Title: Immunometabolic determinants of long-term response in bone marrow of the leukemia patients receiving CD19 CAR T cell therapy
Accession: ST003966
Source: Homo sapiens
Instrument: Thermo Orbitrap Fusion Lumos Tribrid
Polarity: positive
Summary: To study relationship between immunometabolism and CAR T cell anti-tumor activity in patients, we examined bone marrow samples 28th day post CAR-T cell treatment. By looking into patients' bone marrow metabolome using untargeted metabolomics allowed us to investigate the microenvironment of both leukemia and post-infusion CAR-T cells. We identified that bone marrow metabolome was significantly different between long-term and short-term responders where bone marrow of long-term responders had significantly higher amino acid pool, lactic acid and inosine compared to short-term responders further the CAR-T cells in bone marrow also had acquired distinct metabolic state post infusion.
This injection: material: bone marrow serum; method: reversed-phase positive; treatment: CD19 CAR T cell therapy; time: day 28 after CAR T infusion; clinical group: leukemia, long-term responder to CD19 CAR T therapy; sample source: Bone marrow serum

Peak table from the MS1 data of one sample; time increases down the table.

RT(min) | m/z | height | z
6.31 | 635.5822 | 1.4e6 | 2
6.31 | 509.0682 | 9.1e5 | -
6.31 | 635.3315 | 8.7e5 | 2
6.31 | 363.1627 | 8.6e5 | -
6.31 | 341.1806 | 8.1e5 | -
6.33 | 675.8176 | 2.5e6 | 2
6.33 | 263.1391 | 1.4e6 | -
6.34 | 538.0810 | 4.5e6 | -
6.34 | 510.7589 | 3.0e6 | 2
6.34 | 538.2815 | 3.0e6 | -
6.34 | 537.8805 | 2.6e6 | -
6.34 | 672.3494 | 1.6e6 | 2
6.34 | 538.4823 | 1.5e6 | -
6.34 | 672.0987 | 1.2e6 | 2
6.34 | 632.3017 | 1.1e6 | 2
6.34 | 130.0079 | 1.0e6 | -
6.35 | 768.8494 | 3.4e6 | 2
6.36 | 280.1543 | 3.3e6 | 1
6.36 | 372.1863 | 2.4e6 | 1
6.36 | 248.2221 | 2.4e6 | -
6.36 | 125.0597 | 1.3e6 | -
6.36 | 377.1420 | 1.1e6 | -
6.36 | 506.5066 | 1.0e6 | 2
6.37 | 113.9639 | 2.2e6 | -
6.37 | 128.9507 | 1.4e6 | -
6.37 | 334.1398 | 8.1e5 | -
6.37 | 506.7570 | 7.4e5 | -
6.38 | 608.3124 | 2.8e6 | 1
6.38 | 180.0656 | 2.7e6 | -
6.38 | 126.1364 | 9.4e5 | -
6.38 | 118.0651 | 7.8e5 | 1
6.38 | 613.2670 | 7.2e5 | -
6.39 | 245.1397 | 2.6e6 | -
6.39 | 113.9636 | 2.1e6 | -
6.39 | 285.1322 | 1.6e6 | -
6.39 | 262.1108 | 1.6e6 | -
6.39 | 177.0771 | 1.6e6 | -
6.39 | 539.2697 | 1.2e6 | 2
6.40 | 178.2882 | 1.3e6 | -
6.41 | 236.1782 | 5.2e6 | -
